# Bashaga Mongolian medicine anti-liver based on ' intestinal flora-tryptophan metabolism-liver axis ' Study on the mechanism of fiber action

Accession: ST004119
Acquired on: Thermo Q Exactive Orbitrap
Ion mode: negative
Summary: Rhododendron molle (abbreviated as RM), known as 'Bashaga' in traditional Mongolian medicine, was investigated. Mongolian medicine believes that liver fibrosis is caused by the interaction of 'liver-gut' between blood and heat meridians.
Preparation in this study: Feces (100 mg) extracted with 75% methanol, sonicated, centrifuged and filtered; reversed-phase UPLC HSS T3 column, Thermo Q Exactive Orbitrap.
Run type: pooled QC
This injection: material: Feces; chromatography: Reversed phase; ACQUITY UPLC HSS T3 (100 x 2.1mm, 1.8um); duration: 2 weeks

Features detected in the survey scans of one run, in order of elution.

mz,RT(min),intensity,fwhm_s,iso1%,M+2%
575.3198,3.30,5.8e5,8,31,-
190.0501,3.33,1.0e7,8,11,-
146.0600,3.33,5.8e6,8,8,-
361.1297,3.33,1.0e6,8,-,-
307.1222,3.33,7.4e5,10,-,-
241.1078,3.37,1.8e7,8,12,1
227.1284,3.37,5.2e6,10,14,-
209.0449,3.37,4.8e6,8,11,-
257.1393,3.37,2.4e6,13,12,-
243.1598,3.37,1.8e6,8,-,-
949.6695,3.37,1.8e6,8,53,17
137.0232,3.37,1.3e6,8,-,-
369.1123,3.37,1.3e6,6,-,-
445.1140,3.37,1.1e6,8,25,-
966.6598,3.37,8.7e5,8,57,-
363.2389,3.37,8.6e5,10,19,-
379.2126,3.37,8.0e5,27,21,-
301.0716,3.37,7.4e5,8,-,-
345.0998,3.37,6.6e5,36,20,-
423.1692,3.37,6.4e5,27,28,-
281.1393,3.37,6.0e5,32,-,-
181.0861,3.37,5.9e5,8,-,-
176.0344,3.37,5.7e5,8,-,-
289.0753,3.37,5.6e5,13,-,-
529.3384,3.37,5.5e5,27,36,-
301.1655,3.40,2.5e7,8,17,-
173.0810,3.40,4.7e6,8,-,-
289.1656,3.40,2.0e6,11,15,-
381.1918,3.40,1.2e6,11,25,-
649.2875,3.40,1.1e6,11,40,-
159.0652,3.40,1.1e6,8,-,-
367.2125,3.40,9.6e5,11,-,-
287.1500,3.40,8.9e5,40,19,-
371.1279,3.40,8.9e5,6,-,-
401.0905,3.40,8.4e5,6,-,-
593.3341,3.44,4.8e6,8,43,7
383.1281,3.44,1.9e6,8,-,-
299.1498,3.44,1.2e6,13,20,-
283.1550,3.44,9.3e5,25,20,-
131.0701,3.47,9.2e6,8,7,-
327.0874,3.47,4.2e6,8,21,-
387.1085,3.47,3.4e6,13,19,-
403.1033,3.47,2.3e6,11,24,-
275.1864,3.47,2.0e6,11,-,-
225.1127,3.47,1.7e6,8,13,-
395.1711,3.47,1.3e6,8,20,-
153.0183,3.47,8.0e5,8,-,-
305.1174,3.47,6.4e5,11,-,-
363.1813,3.47,5.9e5,9,-,-
129.0545,3.51,1.4e7,9,7,-
337.0387,3.51,9.0e6,11,15,-
315.1238,3.51,7.0e6,9,18,-
385.1438,3.51,6.0e6,11,20,-
347.2437,3.51,2.2e6,15,18,-
251.0593,3.51,1.4e6,6,-,-
351.1814,3.51,8.4e5,11,-,-
409.1899,3.51,6.4e5,13,-,-
329.1030,3.54,3.1e7,11,19,2
285.1132,3.54,2.3e7,8,17,-
165.0547,3.54,1.8e7,8,10,-
245.1392,3.54,3.2e6,13,-,-
121.0646,3.54,2.4e6,8,-,-
119.0490,3.54,1.8e6,8,-,-
659.2130,3.54,1.7e6,8,-,-
195.0655,3.54,1.7e6,11,-,-
241.1231,3.54,1.6e6,6,-,-
171.0653,3.54,1.6e6,13,-,-
392.0987,3.54,1.5e6,11,19,-
193.0498,3.54,1.4e6,8,-,-
405.1573,3.54,1.2e6,23,28,-
359.2075,3.54,1.2e6,23,20,-
429.0278,3.54,1.0e6,11,-,-
121.0282,3.54,9.3e5,8,-,-
351.0847,3.54,8.6e5,8,-,-
403.2336,3.54,7.1e5,19,27,-
239.1285,3.54,6.4e5,15,-,-
127.0752,3.54,6.0e5,13,-,-
343.2124,3.58,4.4e6,15,18,-
273.1707,3.58,4.0e6,11,16,-
204.0659,3.58,2.3e6,9,-,-
223.0968,3.58,1.2e6,9,-,-
163.0391,3.58,1.1e6,13,-,-
347.1139,3.58,1.1e6,11,17,-
241.1442,3.58,9.6e5,15,15,-
291.0908,3.58,8.6e5,11,-,-
619.2770,3.58,8.4e5,9,43,-
357.0983,3.58,6.8e5,9,-,-
147.0440,3.58,6.7e5,9,-,-
315.1813,3.58,5.5e5,34,22,-
187.0968,3.61,2.1e7,9,10,-
389.1242,3.61,1.2e7,9,20,3
345.2281,3.61,4.2e6,13,19,-
423.2752,3.61,1.7e6,17,26,-
271.1914,3.61,1.5e6,11,-,-
125.0960,3.61,1.4e6,6,-,-
491.2860,3.61,1.0e6,15,-,-
393.1952,3.61,9.7e5,21,22,-
319.1219,3.61,8.3e5,11,-,-
385.0928,3.61,7.9e5,9,22,-
527.3225,3.61,7.4e5,19,28,-
359.1141,3.61,6.3e5,11,-,-
431.0439,3.61,6.1e5,6,-,-
365.2332,3.61,5.7e5,11,-,-
297.0767,3.65,2.6e6,6,20,-
317.1968,3.65,1.7e6,9,19,-
195.1019,3.65,1.4e6,9,-,-
439.1874,3.65,1.2e6,6,-,-
492.2966,3.65,9.5e5,6,-,-
391.1797,3.65,9.3e5,9,-,-
387.1486,3.65,9.1e5,11,-,-
389.2545,3.65,8.9e5,17,23,-
387.2388,3.65,8.8e5,24,19,-
411.2388,3.65,7.6e5,11,-,-
583.1818,3.65,7.1e5,13,-,-
378.1195,3.65,6.9e5,9,-,-
339.1811,3.65,6.2e5,13,-,-
345.1343,3.65,6.1e5,13,-,-
319.1662,3.65,5.8e5,6,-,-
365.1968,3.65,5.8e5,15,-,-
303.2176,3.68,1.9e6,9,17,-
349.2019,3.68,1.0e6,11,19,-
271.1551,3.68,9.9e5,25,-,-
265.1445,3.68,7.8e5,13,-,-
502.1831,3.68,7.7e5,9,-,-
512.2683,3.68,6.8e5,11,-,-
481.3171,3.68,5.6e5,13,25,-
132.8667,3.68,5.6e5,24,-,-
361.1657,3.72,8.1e5,11,-,-
301.1444,3.72,6.0e5,11,-,-
313.1081,3.76,3.9e6,11,18,-
375.1449,3.76,1.9e6,9,-,-
199.0969,3.76,1.1e6,13,-,-
385.1326,3.76,8.4e5,11,-,-
376.1037,3.79,3.9e6,9,20,-
237.1128,3.79,9.9e5,9,-,-
421.2594,3.79,8.4e5,21,28,-
393.2759,3.79,8.2e5,9,-,-
467.2646,3.79,6.5e5,19,21,-
439.2819,3.79,6.4e5,9,-,-
363.1450,3.83,1.1e6,13,20,-
144.0443,3.83,7.2e5,9,-,-
435.1659,3.83,5.6e5,9,-,-
201.1125,3.86,1.2e7,9,10,-
423.2866,3.86,1.3e6,9,-,-
359.2704,3.86,9.3e5,6,25,-
489.3222,3.86,8.2e5,21,-,-
365.1967,3.86,6.6e5,11,21,-
440.2758,3.86,5.9e5,6,-,-
363.2177,3.90,5.6e5,21,-,-
281.1392,3.90,5.5e5,8,14,-
567.2628,3.90,5.5e5,8,29,-
187.8601,3.93,1.9e6,15,-,-
189.8572,3.93,1.2e6,15,-,-
146.9648,3.93,1.1e6,15,-,-
423.2751,4.01,6.6e6,9,25,4
469.2804,4.01,2.4e6,9,28,-
403.2699,4.01,1.8e6,9,23,-
511.3274,4.01,1.1e6,11,27,-
251.1286,4.01,8.3e5,9,-,-
498.2894,4.01,6.3e5,13,28,-
345.2281,4.04,5.6e6,9,21,-
285.1131,4.04,4.0e6,9,18,-
409.1900,4.04,2.3e6,15,20,5
391.1795,4.04,9.8e5,11,15,-
514.2841,4.04,7.8e5,9,35,-
214.8793,4.08,2.9e6,24,-,-
327.2176,4.08,1.1e6,13,18,-
216.8763,4.08,9.1e5,19,-,-
305.1869,4.08,8.3e5,9,19,-
137.0232,4.08,5.8e5,13,-,-
407.2801,4.11,6.8e6,9,26,3
331.2489,4.11,2.7e6,7,21,-
215.1282,4.15,1.1e6,9,-,-
407.1743,4.22,1.3e6,15,22,-
329.0666,4.22,1.2e6,9,19,-
329.2332,4.26,5.0e6,9,20,2
301.2018,4.26,2.9e6,9,17,-
227.1283,4.26,1.8e6,9,13,-
141.8669,4.26,1.7e6,13,-,-
405.2644,4.26,1.3e6,19,26,-
122.8929,4.26,1.1e6,13,-,-
143.8640,4.26,1.1e6,13,-,-
365.2331,4.26,8.1e5,9,23,-
553.2838,4.26,7.6e5,17,33,27
357.0615,4.26,5.7e5,9,-,-
453.2856,4.29,5.3e6,11,27,5
393.1951,4.29,4.5e6,9,20,3
401.0875,4.29,1.9e6,9,18,-
265.1444,4.29,1.1e6,9,19,-
553.2106,4.29,5.8e5,9,32,-
297.1130,4.33,2.6e7,9,20,-
360.1087,4.33,1.0e7,9,20,-
487.3063,4.33,4.3e6,9,32,-
333.0898,4.33,1.6e6,9,-,-
457.9546,4.33,1.1e6,15,-,-
459.9516,4.33,9.7e5,11,-,-
363.2176,4.33,9.0e5,9,19,-
465.3216,4.33,7.7e5,11,30,-
323.1860,4.33,7.5e5,11,15,-
451.2699,4.33,6.1e5,13,28,-
421.9778,4.33,5.9e5,13,-,-
503.3010,4.37,6.1e5,9,35,-
941.5096,4.37,5.7e5,6,52,-
229.1441,4.47,4.8e7,9,13,1
197.8073,4.47,1.2e7,7,3,49
195.8103,4.47,9.9e6,7,-,-
225.1492,4.47,2.5e6,7,-,-
251.1262,4.47,2.2e6,7,-,-
141.8669,4.47,2.1e6,9,-,-
143.8640,4.47,1.3e6,11,-,-
160.8409,4.47,1.3e6,22,-,-
391.1794,4.47,1.2e6,17,21,-
201.8013,4.47,1.2e6,15,-,-
162.8380,4.47,1.2e6,22,-,-
211.1334,4.47,8.4e5,7,-,-
503.3378,4.47,8.4e5,9,34,-
671.2748,4.47,8.3e5,7,33,-
291.1237,4.47,8.0e5,11,22,-
567.2990,4.47,7.1e5,9,27,-
675.3060,4.47,7.1e5,7,42,-
287.2226,4.47,6.7e5,9,-,-
222.8293,4.47,6.7e5,17,-,-
224.8264,4.47,6.4e5,20,-,-
279.6140,4.47,6.3e5,17,32,-
193.8148,4.47,5.8e5,15,-,-
331.2488,4.51,8.9e6,9,18,2
257.0817,4.51,1.6e6,9,13,-
473.3271,4.51,1.5e6,9,29,5
526.3204,4.51,6.7e5,9,31,-
489.3222,4.55,8.4e5,9,31,-
453.2857,4.58,2.1e6,9,27,-
375.1845,4.58,2.0e6,11,21,3
407.2801,4.58,1.2e6,18,-,-
471.3113,4.62,2.0e6,9,29,-
327.2175,4.62,7.4e5,15,17,-
241.8986,4.77,3.2e6,46,2,40
195.9052,4.77,1.8e6,46,-,-
489.3220,4.77,7.4e5,11,-,-
551.2681,4.77,6.3e5,9,35,-
267.1600,4.80,7.0e5,9,15,-
421.2594,4.80,5.7e5,13,24,-
484.3026,4.88,7.0e5,11,26,-
221.0813,4.91,8.7e5,11,13,-
473.3270,4.95,1.7e6,11,32,-
593.3341,4.95,7.9e5,7,36,-
197.8072,4.99,6.7e6,11,-,-
195.8103,4.99,5.2e6,11,-,-
199.8042,4.99,3.2e6,11,-,-
214.8794,4.99,2.3e6,22,-,-
187.8602,4.99,1.3e6,22,-,-
487.3428,4.99,1.1e6,11,37,-
168.8861,4.99,8.9e5,22,-,-
189.8572,4.99,7.7e5,15,-,-
216.8763,4.99,7.2e5,22,-,-
329.2332,5.02,1.5e6,13,20,2
501.3222,5.02,6.7e5,9,36,-
293.1758,5.10,1.4e6,9,15,-
193.0862,5.10,7.5e5,9,11,-
407.2803,5.10,7.2e5,18,30,-
146.9648,5.24,1.1e6,11,-,-
487.3426,5.24,9.3e5,9,34,-
437.2905,5.28,1.1e7,9,28,4
391.2851,5.28,7.0e6,9,26,-
783.5768,5.28,2.5e6,11,53,-
537.2154,5.28,1.9e6,11,30,10
315.2539,5.31,1.2e6,13,17,-
257.1755,5.35,1.6e6,9,14,3
595.3496,5.42,2.2e7,9,37,8
197.8072,5.42,8.5e6,11,-,-
359.1896,5.42,4.9e6,17,19,4
658.3450,5.42,2.9e6,9,34,-
537.2887,5.42,2.7e6,9,29,-
471.3113,5.42,2.0e6,11,33,-
617.3313,5.42,1.1e6,9,32,-
631.3264,5.42,7.4e5,7,-,-
160.8409,5.42,6.9e5,11,-,-
143.8640,5.42,6.8e5,11,-,-
162.8380,5.42,6.8e5,11,-,-
593.3343,5.42,5.5e5,11,32,-
214.8793,5.46,2.2e6,87,-,-
168.8860,5.46,9.7e5,89,-,-
201.8012,5.46,8.8e5,15,-,-
216.8763,5.46,7.0e5,87,-,-
499.3065,5.57,6.2e5,11,32,-
435.2749,5.60,1.6e7,9,27,4
389.2695,5.60,7.6e6,9,26,-
293.1757,5.60,2.6e6,9,15,2
473.3271,5.60,1.1e6,9,30,-
535.1997,5.60,1.0e6,11,34,-
457.2571,5.60,6.6e5,9,29,-
195.8102,5.64,7.5e6,13,-,-
199.8042,5.64,4.4e6,13,2,-
311.2226,5.64,9.6e5,9,22,-
116.9272,5.64,6.4e5,30,-,-
313.2383,5.68,2.3e6,9,18,-
315.2540,5.75,3.8e6,17,19,3
309.1706,5.82,1.8e6,9,18,-
473.3269,5.89,5.6e6,11,32,5
391.2853,5.89,4.1e6,15,27,5
424.2468,5.93,1.2e7,9,21,3
645.4941,5.93,1.1e6,9,41,-
102.9474,5.97,7.0e5,69,-,-
420.2503,6.00,7.3e5,9,23,-
374.2446,6.00,6.5e5,9,21,-
321.2069,6.11,1.7e6,9,20,-
438.2622,6.15,3.2e6,11,21,3
311.2227,6.15,2.0e6,11,17,2
239.1285,6.15,1.7e6,9,13,-
305.1756,6.15,5.5e5,9,-,-
195.1383,6.18,1.2e6,11,13,-
293.1757,6.26,7.6e5,9,17,-
313.2383,6.29,2.3e6,17,18,2
389.2696,6.36,1.1e6,13,25,-
457.3321,6.40,4.9e6,9,32,6
241.8985,6.40,4.5e6,89,-,-
224.9082,6.40,1.4e6,67,-,-
535.2731,6.40,7.7e5,11,35,-
471.3112,6.44,1.7e6,9,31,-
450.2624,6.44,9.4e5,13,26,5
311.2226,6.47,1.0e6,9,21,-
115.9194,6.47,8.5e5,28,-,-
476.2781,6.55,9.1e5,11,28,-
438.2623,6.58,3.6e7,9,21,3
538.1872,6.58,1.5e6,11,24,10
877.5311,6.58,1.2e6,9,48,13
506.2497,6.58,1.0e6,11,19,-
523.2398,6.58,7.6e5,9,25,-
279.2328,6.62,1.7e6,9,18,-
243.8988,6.62,1.1e6,22,-,-
315.2541,6.62,7.0e5,13,-,-
195.9052,6.65,2.1e6,87,-,-
335.2227,6.69,6.5e5,9,-,-
479.3012,6.69,6.2e5,9,32,-
476.2779,6.76,5.2e6,9,23,4
849.6240,6.76,1.5e6,7,50,-
580.3274,6.76,1.4e6,13,-,-
427.2616,6.76,1.3e6,9,-,-
391.2853,6.80,5.4e7,9,27,4
437.2906,6.80,4.8e6,11,29,-
491.2101,6.80,3.4e6,9,29,-
459.2728,6.80,2.1e6,11,29,-
307.1913,6.83,1.1e7,9,20,2
289.1807,6.83,1.1e6,9,18,-
432.0559,6.83,8.7e5,9,23,68
389.2696,6.87,1.0e7,9,26,-
471.3112,6.87,9.4e5,13,31,-
564.3302,6.91,5.9e6,9,29,6
315.2539,6.91,1.9e6,9,20,-
489.1944,6.91,6.1e5,9,30,-
241.8985,7.02,4.5e6,72,2,-
146.9375,7.02,4.1e6,206,3,-
190.9276,7.02,3.2e6,213,-,-
195.9052,7.02,2.2e6,70,-,-
180.9180,7.02,6.2e5,137,-,-
207.9179,7.02,5.5e5,204,-,-
535.2732,7.02,5.5e5,13,26,-
455.3166,7.05,6.4e6,11,32,-
473.3271,7.05,9.4e5,9,29,-
336.8586,7.16,1.4e6,74,8,-
460.2832,7.16,1.1e6,9,27,-
307.8558,7.16,5.8e5,26,-,-
243.8988,7.20,1.9e6,24,-,-
245.8944,7.20,7.2e5,24,-,-
134.8934,7.23,7.6e6,9,-,-
116.9272,7.23,3.6e6,35,-,-
146.9647,7.23,3.4e6,9,-,-
136.8904,7.23,2.5e6,9,-,-
537.2555,7.23,1.9e6,11,24,7
135.8935,7.23,7.8e5,9,-,-
523.3116,7.23,5.5e5,9,27,-
452.2780,7.27,1.0e8,9,23,4
905.5624,7.27,7.4e6,9,50,-
552.2028,7.27,4.6e6,9,34,11
520.2651,7.27,3.0e6,9,22,-
349.2381,7.27,2.2e6,9,21,-
347.2225,7.27,7.6e5,9,17,-
255.2319,7.27,6.6e5,9,-,-
311.2225,7.31,2.1e6,11,20,-
279.2326,7.34,7.2e5,9,-,-
373.2051,7.38,1.2e6,20,21,3
122.8928,7.38,6.9e5,11,-,-
540.3304,7.41,1.1e7,11,29,5
271.2277,7.41,6.3e5,9,17,-
557.3203,7.45,1.1e6,9,27,5
309.2069,7.49,1.4e6,9,22,-
566.3459,7.56,1.0e6,9,-,-
449.3271,7.56,7.7e5,9,27,-
295.2276,7.60,2.5e6,9,18,-
455.3166,7.67,2.9e6,13,30,-
478.2937,7.67,2.8e6,9,26,4
436.2830,7.70,4.1e6,11,22,-
523.3122,7.74,8.5e5,11,23,6
457.3330,7.78,6.7e5,9,34,-
566.3458,7.81,5.5e6,9,28,6
102.9474,7.81,6.3e5,69,-,-
583.3362,7.81,5.5e5,11,24,-
363.2540,7.89,1.5e6,9,23,-
233.1543,7.89,1.0e6,9,15,-
466.2936,8.03,3.9e6,9,23,3
313.2383,8.03,1.8e6,6,22,-
